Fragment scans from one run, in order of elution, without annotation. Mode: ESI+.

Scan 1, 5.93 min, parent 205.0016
116.071=48
134.960=50
135.021=52
136.018=59
138.958=47
140.981=52
149.988=47
158.019=50
159.016=51
162.064=49
166.959=47
172.010=100
175.023=48
181.018=85

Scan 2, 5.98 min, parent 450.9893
150.020=63
154.972=62
175.029=93
184.044=59
196.966=61
215.021=100
221.022=60
239.998=69
275.074=76
332.148=61
357.005=73
371.965=67
442.983=65
448.986=69

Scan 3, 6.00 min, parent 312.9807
143.993=50
190.994=50
218.029=53
230.982=59
244.032=51
248.959=56
265.028=50
266.971=100
267.002=76
267.980=55
275.116=50
276.089=96
294.104=81
295.121=50

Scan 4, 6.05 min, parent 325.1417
109.881=32
132.099=71
133.982=34
171.998=40
177.015=35
196.983=35
205.992=34
211.083=33
227.007=34
230.976=95
239.985=100
248.986=53
251.067=36
307.117=38

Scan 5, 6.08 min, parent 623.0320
95.103=29
193.975=27
215.012=29
236.996=100
258.972=29
335.985=28
336.984=27
392.144=28
423.012=49
428.461=28
429.025=49
431.076=30
435.985=26
514.670=31

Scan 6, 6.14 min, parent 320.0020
131.039=47
159.096=50
164.001=49
170.009=53
175.021=100
182.002=47
214.977=55
232.988=86
264.071=52
279.061=53
281.011=56
285.075=49
295.817=52
309.162=49

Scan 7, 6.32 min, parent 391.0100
135.045=41
142.983=46
196.099=41
205.014=41
215.018=100
228.099=42
249.963=44
293.055=41
306.372=41
326.989=47
335.991=49
337.016=50
337.893=41
338.760=50

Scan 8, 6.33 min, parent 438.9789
124.993=57
157.024=52
175.129=52
176.986=82
199.997=69
228.996=55
229.118=82
246.948=56
249.056=53
281.081=64
363.976=100
393.978=56
411.046=53
425.404=65

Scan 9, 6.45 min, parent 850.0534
216.017=16
294.967=21
380.020=17
405.117=19
411.990=18
451.000=15
485.941=15
561.013=15
620.732=16
658.981=36
661.959=16
662.025=15
808.007=100
850.066=34

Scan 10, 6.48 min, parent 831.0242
215.010=38
347.085=32
378.994=39
389.788=34
416.510=32
443.000=39
443.076=37
444.441=35
444.996=100
446.971=94
542.166=39
634.505=33
637.017=48
638.990=55

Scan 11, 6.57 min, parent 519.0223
187.974=15
205.993=19
215.001=15
239.943=12
239.988=27
248.992=19
266.997=14
326.995=79
328.991=16
335.997=43
423.007=100
423.511=45
424.010=16
424.508=12

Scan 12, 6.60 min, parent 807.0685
186.991=11
230.982=14
248.993=13
267.002=14
317.017=11
318.998=18
361.011=10
379.014=10
404.997=45
423.007=100
424.011=14
615.037=89
616.036=16
617.035=10

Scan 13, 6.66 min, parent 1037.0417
322.137=26
396.059=21
460.954=100
461.945=28
462.931=25
478.957=88
652.983=64
653.042=21
653.974=26
656.987=22
748.469=22
845.012=49
845.027=38
845.994=23

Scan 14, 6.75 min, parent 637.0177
257.176=52
288.977=50
345.077=80
347.063=64
374.990=50
432.156=51
441.982=73
442.961=100
444.982=52
445.045=50
446.086=58
447.124=75
450.986=51
496.598=70

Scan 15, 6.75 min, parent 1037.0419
460.951=33
461.952=20
462.935=16
478.968=43
496.971=16
537.057=15
600.790=18
652.981=100
653.984=16
659.969=14
712.327=14
845.014=75
845.995=29
847.008=25

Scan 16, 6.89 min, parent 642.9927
145.040=41
157.013=50
166.006=47
191.012=51
245.980=44
255.015=41
255.094=44
266.961=48
309.033=40
356.996=100
359.059=60
448.958=68
449.956=56
452.474=44

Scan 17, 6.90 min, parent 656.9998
175.024=100
181.062=35
187.979=36
188.989=37
193.036=34
231.965=39
251.001=42
266.954=45
366.059=34
376.977=34
409.015=41
416.021=41
467.069=33
470.004=63

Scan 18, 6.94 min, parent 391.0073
149.030=44
168.075=52
168.101=50
176.024=47
191.094=50
198.045=44
198.117=41
215.015=100
228.054=42
234.942=49
239.075=39
247.126=49
270.109=42
325.135=47

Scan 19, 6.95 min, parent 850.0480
175.192=45
185.057=42
215.011=59
248.206=43
277.035=43
446.073=43
459.549=45
462.958=45
464.961=100
468.445=42
657.007=57
660.051=42
807.993=77
850.050=58

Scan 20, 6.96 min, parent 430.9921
129.019=35
132.985=57
172.040=38
176.967=34
215.970=40
222.034=65
235.116=34
237.001=100
240.020=36
242.063=42
242.193=35
262.712=35
294.076=35
392.990=42

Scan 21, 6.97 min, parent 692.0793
115.009=4
189.002=12
193.037=4
200.003=6
212.006=40
213.005=8
221.013=12
308.021=100
309.018=10
404.036=26
405.002=4
405.039=7
423.011=9
477.939=4

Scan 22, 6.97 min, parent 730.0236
323.674=56
342.974=49
345.966=87
355.005=48
363.978=72
441.978=66
442.493=52
443.025=48
446.493=52
450.983=75
537.987=100
538.502=72
539.477=70
539.982=48

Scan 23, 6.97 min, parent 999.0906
308.034=30
318.994=25
423.010=100
424.010=25
425.010=48
446.476=32
487.112=26
509.163=29
518.570=29
519.530=27
563.200=28
615.026=56
617.045=26
639.025=33

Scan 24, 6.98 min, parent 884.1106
189.112=47
221.004=46
308.027=100
404.028=43
405.052=47
413.977=45
423.005=40
472.127=45
500.044=84
501.555=45
592.571=45
592.973=42
596.028=41
642.060=42

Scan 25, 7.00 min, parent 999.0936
248.996=32
309.033=36
366.673=45
423.006=100
423.039=34
424.012=43
469.560=39
515.567=42
615.041=58
619.018=37
708.013=40
716.541=37
734.947=38
957.268=32

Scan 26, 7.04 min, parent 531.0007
188.970=52
194.970=56
211.976=50
215.024=51
242.045=51
248.971=93
249.052=52
305.961=51
335.754=56
337.050=100
337.083=55
350.096=53
423.016=95
507.660=58

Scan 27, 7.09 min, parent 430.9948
130.016=37
130.089=38
132.989=66
158.019=69
212.092=39
236.996=100
238.132=42
239.121=45
241.093=38
253.125=41
257.029=41
335.988=40
360.055=44
414.228=47

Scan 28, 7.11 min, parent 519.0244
178.980=23
180.001=24
196.985=22
203.992=33
214.996=25
230.978=29
234.986=21
239.986=100
248.990=38
326.991=57
329.082=23
336.000=26
423.005=76
423.512=33

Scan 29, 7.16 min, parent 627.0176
228.970=44
239.967=39
239.984=46
244.996=41
248.972=51
335.980=44
431.992=41
432.510=46
433.126=42
435.006=35
435.502=39
436.979=39
437.009=36
438.985=100

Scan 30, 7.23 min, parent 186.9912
97.987=41
108.007=48
128.067=40
128.984=40
129.025=48
129.978=40
134.007=100
137.009=58
140.980=51
141.042=44
143.016=43
153.013=66
166.001=48
170.967=41

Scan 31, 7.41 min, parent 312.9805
126.074=44
134.005=48
135.082=54
168.981=50
196.041=50
227.175=45
248.964=60
248.997=48
251.097=44
266.979=60
277.900=78
290.890=54
294.134=47
294.918=100

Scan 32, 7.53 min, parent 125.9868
96.081=100
97.955=36
103.086=55
105.068=16
109.037=47
115.964=49
116.968=51
124.038=62

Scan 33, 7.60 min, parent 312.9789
92.938=30
167.022=31
171.042=34
216.038=34
238.983=30
239.980=33
242.097=44
276.908=93
277.919=31
290.920=34
294.915=100
295.924=36
307.089=31
307.134=31

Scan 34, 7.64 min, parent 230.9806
92.949=52
127.032=56
137.087=62
153.040=52
182.016=52
184.012=100
184.965=53
186.991=53
189.001=64
203.973=54
209.017=53
212.014=58
212.063=58
218.958=53

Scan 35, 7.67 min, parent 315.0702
199.028=35
211.045=36
217.124=41
233.932=35
245.133=38
264.935=35
264.996=35
269.952=42
276.925=100
294.917=70
303.040=37
307.072=42
309.128=36
312.930=58

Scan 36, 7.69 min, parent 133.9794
88.952=33
91.055=28
106.963=42
108.956=27
110.974=30
111.031=19
115.066=32
115.967=74
116.931=68
117.001=32
124.970=26
125.008=34
132.106=28
133.978=100

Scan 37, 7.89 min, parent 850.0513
196.068=28
367.077=30
389.133=26
415.022=26
432.289=32
556.027=27
630.205=32
737.926=37
755.848=31
808.003=100
808.965=26
820.655=36
847.247=27
850.040=56

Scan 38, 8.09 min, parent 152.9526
65.084=52
89.112=38
101.027=39
108.013=39
108.983=34
115.966=43
116.935=85
124.976=37
125.032=28
131.014=33
133.978=39
134.939=100
142.969=38
151.022=43

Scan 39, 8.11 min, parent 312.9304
177.055=36
181.951=36
231.965=39
249.065=40
249.979=32
256.994=35
258.895=37
259.890=46
267.960=34
276.907=36
279.930=35
294.917=100
300.901=32
311.122=39

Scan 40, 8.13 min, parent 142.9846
89.986=46
94.026=32
106.960=50
115.968=49
117.003=42
121.044=37
124.971=54
128.022=53
130.009=53
133.979=53
134.981=40
138.967=19
141.099=32
142.985=100

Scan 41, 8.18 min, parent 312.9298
129.077=28
136.069=33
167.218=28
168.093=28
220.101=28
226.022=31
229.967=29
241.918=29
258.050=27
258.893=39
276.905=89
286.908=28
294.916=100
299.914=37

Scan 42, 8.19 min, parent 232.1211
116.082=55
120.064=57
144.994=56
148.940=60
151.991=65
154.040=78
169.090=55
183.923=59
186.075=100
196.988=66
198.921=61
208.995=59
210.032=74
212.057=62

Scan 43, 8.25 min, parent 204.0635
104.082=38
124.992=31
128.962=34
138.962=30
141.934=29
149.030=27
150.010=31
160.055=28
164.981=26
170.011=29
181.064=26
181.949=29
184.971=100
194.027=26

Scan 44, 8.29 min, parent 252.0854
99.009=15
136.998=15
142.024=16
172.022=15
174.161=15
184.992=17
190.077=15
198.931=29
200.924=22
211.962=14
216.008=15
216.942=55
234.949=100
235.949=30

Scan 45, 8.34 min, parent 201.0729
112.091=54
114.104=57
124.005=55
131.969=53
134.941=81
144.043=57
150.981=50
152.950=82
157.977=55
158.003=71
166.189=55
166.958=70
180.946=76
184.972=100

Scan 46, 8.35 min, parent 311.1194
216.031=32
232.908=37
250.961=33
254.993=34
258.022=35
261.912=34
269.923=34
271.936=33
276.912=88
280.062=32
286.930=32
294.921=100
299.151=37
309.075=37

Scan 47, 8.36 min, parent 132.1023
89.972=44
97.957=100
106.960=98
114.988=53
115.968=76
124.970=79

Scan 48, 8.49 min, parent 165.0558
106.961=74
120.052=47
120.943=45
124.976=100
125.972=43
133.978=79
134.012=45
134.937=61
134.969=44
136.948=46
142.985=76
143.986=51
146.967=43
152.019=47

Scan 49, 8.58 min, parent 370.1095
149.052=30
182.934=29
195.949=35
196.146=34
203.953=32
253.100=34
291.116=35
310.937=31
312.292=34
317.171=31
322.972=36
326.954=37
327.974=31
354.888=100

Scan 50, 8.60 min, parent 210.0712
89.949=40
98.963=39
115.971=53
118.990=39
121.989=38
133.979=100
142.982=78
156.078=40
156.993=42
163.963=71
163.989=40
174.062=43
175.959=70
179.959=42

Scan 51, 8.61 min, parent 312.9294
219.108=31
225.043=29
228.126=29
232.915=29
242.943=31
250.076=32
276.902=100
276.944=38
283.901=33
293.101=31
294.923=98
299.898=29
308.913=41
312.931=47

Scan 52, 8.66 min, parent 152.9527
89.044=89
101.021=58
106.993=60
109.101=63
110.008=56
123.047=66
124.974=84
128.980=55
130.023=75
134.005=63
136.022=58
136.048=77
144.987=52
152.950=100

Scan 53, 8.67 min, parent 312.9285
122.022=33
230.946=29
242.113=28
258.893=27
260.920=35
269.924=32
272.024=28
274.101=44
276.913=100
283.908=27
290.913=27
294.102=31
294.913=56
311.057=30

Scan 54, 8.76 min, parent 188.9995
66.971=46
95.058=43
124.983=56
134.939=100
146.996=84
149.952=46
149.977=47
163.971=46
164.996=55
167.031=59
167.118=51
176.120=49
179.125=44
183.020=44

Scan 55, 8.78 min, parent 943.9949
252.039=17
265.051=20
684.368=17
689.251=17
764.890=15
810.162=20
834.872=16
837.350=19
848.138=18
852.145=19
885.250=17
938.213=15
941.016=16
943.990=100

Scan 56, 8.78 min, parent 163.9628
88.952=29
97.960=24
112.960=25
113.964=25
115.967=46
118.011=24
122.009=25
124.974=100
127.997=24
133.979=43
142.987=24
154.954=29
156.966=24
163.965=25

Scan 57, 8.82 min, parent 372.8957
146.935=36
174.997=41
178.973=37
194.901=37
196.130=38
255.034=44
290.167=39
290.849=47
293.006=49
301.194=41
312.169=37
319.850=37
336.867=50
354.885=100

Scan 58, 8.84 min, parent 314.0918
159.056=43
169.126=42
212.991=55
215.079=42
233.959=56
245.046=52
254.032=52
258.897=83
261.036=42
276.908=50
294.917=100
294.997=55
295.089=45
295.920=68

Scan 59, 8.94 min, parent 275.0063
156.977=100
163.040=46
180.945=58
188.091=45
210.044=47
210.985=67
216.031=45
216.935=77
220.998=43
228.057=45
230.028=46
234.955=52
251.957=52
255.079=45

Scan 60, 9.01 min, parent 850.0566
220.042=34
380.144=39
479.959=33
515.947=40
615.437=38
619.939=34
686.430=34
721.869=50
728.767=45
753.254=43
767.746=50
808.012=100
809.001=39
846.223=44

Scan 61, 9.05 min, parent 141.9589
98.963=74
106.071=100
118.020=94
128.960=96
133.978=100
134.944=82
140.076=64
140.094=86

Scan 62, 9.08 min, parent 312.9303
192.005=21
214.098=21
229.160=23
234.047=26
258.893=28
263.961=21
268.005=21
273.101=27
276.907=100
292.921=21
294.919=64
295.913=31
296.914=39
311.075=31

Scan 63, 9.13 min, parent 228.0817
113.030=43
113.988=44
126.032=40
136.094=40
140.038=40
140.083=44
150.056=38
156.980=45
167.030=44
191.237=42
191.906=41
202.985=41
203.931=43
214.940=100

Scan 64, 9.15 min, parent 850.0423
164.034=44
480.503=32
491.118=34
515.053=27
519.933=27
580.470=44
657.988=26
666.888=39
721.041=32
741.906=32
792.812=29
807.998=100
809.011=68
846.008=30

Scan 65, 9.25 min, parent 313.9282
224.739=37
236.946=34
258.892=40
260.927=32
262.899=32
266.951=43
267.054=32
276.907=100
291.906=33
294.917=83
296.922=32
297.081=32
298.182=41
312.180=36

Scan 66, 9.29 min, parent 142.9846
71.079=40
106.966=26
110.972=30
113.007=43
115.979=30
124.977=38
125.990=34
130.995=38
133.978=100
134.015=28
140.042=43
140.080=32
140.955=28
141.059=26

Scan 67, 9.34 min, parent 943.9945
306.086=9
327.142=9
340.093=13
547.024=9
573.140=13
645.115=10
699.074=11
781.621=10
799.000=9
812.178=10
864.588=10
897.336=10
941.553=10
943.993=100

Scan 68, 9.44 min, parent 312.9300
151.047=37
151.113=36
194.906=37
195.957=36
195.976=36
198.047=34
237.902=34
260.997=36
276.910=100
290.892=34
294.917=82
296.924=36
299.935=38
311.130=38

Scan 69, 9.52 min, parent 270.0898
136.057=73
176.003=38
206.092=48
214.104=42
215.946=61
216.125=42
218.029=46
219.064=43
221.058=43
230.924=47
234.957=100
242.909=45
246.901=66
264.049=44

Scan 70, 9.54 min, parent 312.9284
144.017=46
147.986=56
156.896=44
161.003=56
200.943=48
210.953=46
224.018=50
240.044=62
243.951=49
258.894=55
276.907=79
294.915=100
299.902=46
312.929=44

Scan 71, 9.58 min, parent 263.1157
125.014=43
133.980=44
136.048=40
152.953=43
165.945=41
166.069=43
182.913=47
216.031=52
226.928=76
228.919=52
231.929=46
244.934=100
244.971=42
246.080=72

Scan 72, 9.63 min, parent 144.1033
98.061=35
104.021=30
106.961=38
111.005=42
115.969=37
124.969=39
124.987=30
130.012=33
133.980=100
134.040=30
134.976=67
136.956=31
138.960=27
141.023=41

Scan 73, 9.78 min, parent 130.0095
72.241=27
96.514=30
106.496=100
108.156=8
116.551=32
116.930=32
123.542=41
124.044=39
130.010=38

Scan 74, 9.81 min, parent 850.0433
175.985=38
347.033=39
584.785=34
615.703=33
627.487=33
657.800=37
701.737=43
707.019=38
709.734=39
728.788=40
761.868=39
771.768=57
808.005=100
823.232=39

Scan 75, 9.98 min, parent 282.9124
139.023=50
179.103=48
201.101=47
209.123=46
212.921=47
221.925=100
225.049=51
225.885=57
242.896=49
255.921=46
259.903=60
265.929=56
271.985=50
280.811=49

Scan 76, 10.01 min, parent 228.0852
134.945=48
142.085=48
146.979=54
149.013=47
156.974=56
163.912=47
171.972=56
174.987=53
175.950=51
178.024=46
184.967=100
186.969=49
200.946=46
211.120=47

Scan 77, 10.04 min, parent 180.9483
133.998=71
134.941=100
136.036=82
136.085=66
138.029=77
139.012=69
142.980=68
144.958=81
149.993=74
152.949=99
153.038=66
156.996=73
170.097=95
170.965=78

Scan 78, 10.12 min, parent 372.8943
124.038=30
126.097=30
165.098=28
212.092=29
244.915=29
295.001=30
317.897=39
328.914=32
336.874=38
354.883=100
355.893=55
358.901=30
371.146=28
372.894=37

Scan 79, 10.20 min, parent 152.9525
106.989=26
107.048=22
116.932=43
118.981=28
123.118=35
128.022=33
128.991=35
134.941=100
140.036=33
142.085=25
143.014=21
146.971=34
149.069=30
152.950=27

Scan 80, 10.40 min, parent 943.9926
257.922=19
298.182=23
644.294=17
689.981=17
729.835=20
775.213=24
777.839=20
817.644=18
837.389=18
857.120=24
912.066=20
923.174=22
937.621=21
943.989=100

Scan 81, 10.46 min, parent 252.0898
67.022=8
190.056=9
198.932=31
199.928=12
200.929=9
201.947=9
208.927=14
216.941=48
217.933=15
224.935=8
232.962=8
234.951=100
235.948=14
236.947=24

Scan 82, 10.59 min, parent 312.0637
120.057=26
139.953=26
142.097=28
147.034=28
204.925=31
232.022=36
239.062=29
242.915=32
260.912=28
269.928=29
276.908=44
288.932=50
294.917=100
303.919=32

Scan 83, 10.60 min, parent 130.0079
84.030=86
116.009=100
116.932=67
117.836=49
118.037=79
127.011=81

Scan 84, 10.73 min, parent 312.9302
182.074=30
234.001=32
243.944=31
250.938=30
258.893=59
265.038=31
269.919=32
276.906=60
277.907=31
294.919=100
296.911=39
301.894=57
311.193=31
312.927=50

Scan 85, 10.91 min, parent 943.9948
241.059=10
615.802=19
679.876=9
720.785=12
774.798=11
809.415=10
814.974=10
832.701=11
837.453=11
841.221=14
857.283=14
891.882=10
940.959=12
943.994=100

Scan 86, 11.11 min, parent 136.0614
88.950=28
92.056=30
97.007=46
97.961=51
98.961=40
106.965=32
109.084=30
115.966=80
115.985=43
124.006=29
124.974=100
125.967=38
127.014=40
133.978=60

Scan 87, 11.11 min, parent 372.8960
119.085=28
144.047=32
270.194=26
310.184=26
311.972=27
318.861=30
333.964=36
335.656=26
336.872=47
352.376=26
353.897=35
354.884=100
356.881=44
372.894=35

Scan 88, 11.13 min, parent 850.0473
365.102=23
447.329=27
579.297=28
651.978=28
716.254=31
729.668=45
747.734=23
759.257=31
761.252=25
807.994=100
808.103=21
808.996=23
844.112=21
850.052=40

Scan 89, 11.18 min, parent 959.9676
266.802=20
386.137=14
573.196=14
629.351=12
788.730=13
806.667=13
807.260=17
809.754=16
838.673=13
874.855=14
876.862=16
911.694=21
957.938=16
959.957=100

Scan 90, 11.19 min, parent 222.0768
105.029=47
108.046=45
128.071=72
136.022=53
159.058=43
165.006=66
173.019=100
176.074=59
183.017=47
188.020=50
192.134=48
195.028=45
196.921=43
197.984=47

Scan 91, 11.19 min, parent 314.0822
142.997=45
258.899=60
261.872=33
265.903=35
271.034=31
271.923=37
276.908=92
277.906=45
278.899=37
280.091=31
286.040=31
294.918=100
296.914=39
300.893=31

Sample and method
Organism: Mus musculus
MS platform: maXis
Sample: material: feces
Project: Autism MIA mouse model 20140808
